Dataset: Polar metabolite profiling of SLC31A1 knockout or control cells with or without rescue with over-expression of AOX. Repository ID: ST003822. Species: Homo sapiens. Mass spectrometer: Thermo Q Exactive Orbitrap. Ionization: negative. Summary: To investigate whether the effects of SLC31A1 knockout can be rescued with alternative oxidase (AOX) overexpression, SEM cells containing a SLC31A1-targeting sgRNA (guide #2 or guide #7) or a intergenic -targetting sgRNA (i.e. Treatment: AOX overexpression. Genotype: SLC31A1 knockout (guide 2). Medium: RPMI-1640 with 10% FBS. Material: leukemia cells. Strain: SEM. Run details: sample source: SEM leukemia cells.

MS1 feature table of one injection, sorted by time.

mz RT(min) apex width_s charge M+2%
145.014 0.15 2.2e5 14 - -
143.108 0.34 1.9e5 13 - -
145.014 0.39 2.2e5 27 - -
128.035 0.41 3.1e5 4 - -
129.019 0.58 2.7e5 10 - -
117.019 0.58 2.4e5 34 - -
80.965 0.60 4.1e5 44 - -
89.024 0.60 3.3e5 21 - -
128.035 0.60 3.1e5 7 - -
129.019 0.70 2.6e5 17 - -
128.035 0.91 3.1e5 26 - -
143.108 0.91 1.9e5 30 - -
89.024 1.06 2.9e5 12 - -
117.019 1.14 2.3e5 25 - -
129.019 1.16 2.6e5 22 - -
865.511 1.45 1.3e5 8 - -
821.537 1.45 8.2e4 6 - -
747.522 1.48 3.9e5 8 - -
819.524 1.48 1.6e5 9 1 -
867.524 1.48 1.1e5 6 - -
534.303 1.48 1.0e5 8 - -
866.514 1.48 7.4e4 8 - -
484.306 1.50 3.5e5 9 1 -
393.770 1.50 1.0e5 9 2 -
465.306 1.50 8.2e4 8 - -
788.552 1.50 1.5e6 9 - -
654.305 1.50 1.2e6 9 1 -
883.542 1.50 8.3e5 7 1 -
834.534 1.50 5.7e5 7 1 -
836.552 1.50 5.3e5 7 1 -
786.536 1.50 4.5e5 9 1 -
760.520 1.50 3.6e5 9 1 -
838.568 1.50 3.5e5 7 1 -
810.535 1.50 3.0e5 7 1 -
339.201 1.50 2.9e5 7 1 -
812.551 1.50 2.6e5 9 1 -
790.554 1.50 2.6e5 6 - -
857.527 1.50 1.7e5 10 - -
775.556 1.50 1.7e5 9 - -
626.275 1.50 1.7e5 9 - -
911.571 1.50 1.6e5 6 - -
98.398 1.50 1.6e5 6 - -
265.148 1.50 1.4e5 10 - -
945.363 1.50 1.4e5 6 - -
864.577 1.50 1.3e5 6 - -
859.539 1.50 1.0e5 6 - -
909.556 1.50 8.6e4 6 - -
312.172 1.52 1.9e5 9 - -
298.157 1.52 9.3e4 8 - -
298.943 1.52 8.7e4 4 - -
325.185 1.53 1.2e6 8 1 -
789.555 1.53 7.2e5 10 - -
861.557 1.53 3.5e5 7 1 -
863.573 1.53 2.2e5 9 - -
776.562 1.53 1.4e5 15 - -
749.539 1.53 1.2e5 19 - -
913.587 1.53 1.2e5 7 - -
282.252 1.53 1.0e5 10 - -
297.154 1.54 5.3e5 9 - -
328.287 1.54 1.1e5 13 - -
364.988 1.55 1.5e6 12 1 13
349.009 1.55 1.4e6 12 1 -
311.169 1.55 1.1e6 9 - -
308.981 1.55 9.8e5 9 1 -
766.547 1.55 8.3e5 52 1 -
276.988 1.55 7.7e5 11 - -
275.980 1.55 7.5e5 10 - -
764.530 1.55 5.6e5 15 - -
260.993 1.55 5.4e5 11 - -
352.971 1.55 5.3e5 9 - -
243.017 1.55 5.0e5 11 - -
284.260 1.55 4.6e5 9 - -
224.003 1.55 4.5e5 10 - -
312.291 1.55 3.7e5 11 1 -
748.534 1.55 3.3e5 15 - -
447.136 1.55 3.3e5 8 1 -
244.009 1.55 2.8e5 10 - -
269.249 1.55 2.7e5 9 - -
746.516 1.55 1.9e5 7 - -
108.003 1.55 1.6e5 6 - -
506.980 1.55 1.5e5 9 - -
154.995 1.55 1.4e5 7 - -
363.978 1.55 1.0e5 12 - -
229.987 1.55 9.7e4 12 - -
253.217 1.55 9.7e4 11 - -
282.280 1.55 9.3e4 7 - -
94.996 1.55 8.4e4 12 - -
421.038 1.55 8.0e4 3 - -
289.980 1.55 7.6e4 11 - -
426.997 1.57 3.5e5 6 - -
248.080 1.57 2.8e5 10 2 -
348.038 1.57 2.7e5 10 - -
257.990 1.57 2.3e5 8 - -
382.999 1.57 2.3e5 6 - -
341.061 1.57 1.3e5 10 - -
225.010 1.57 1.1e5 6 - -
698.562 1.57 9.0e4 18 - -
454.969 1.57 1.6e6 11 1 -
228.014 1.57 1.4e6 12 1 -
265.029 1.57 1.1e6 11 1 -
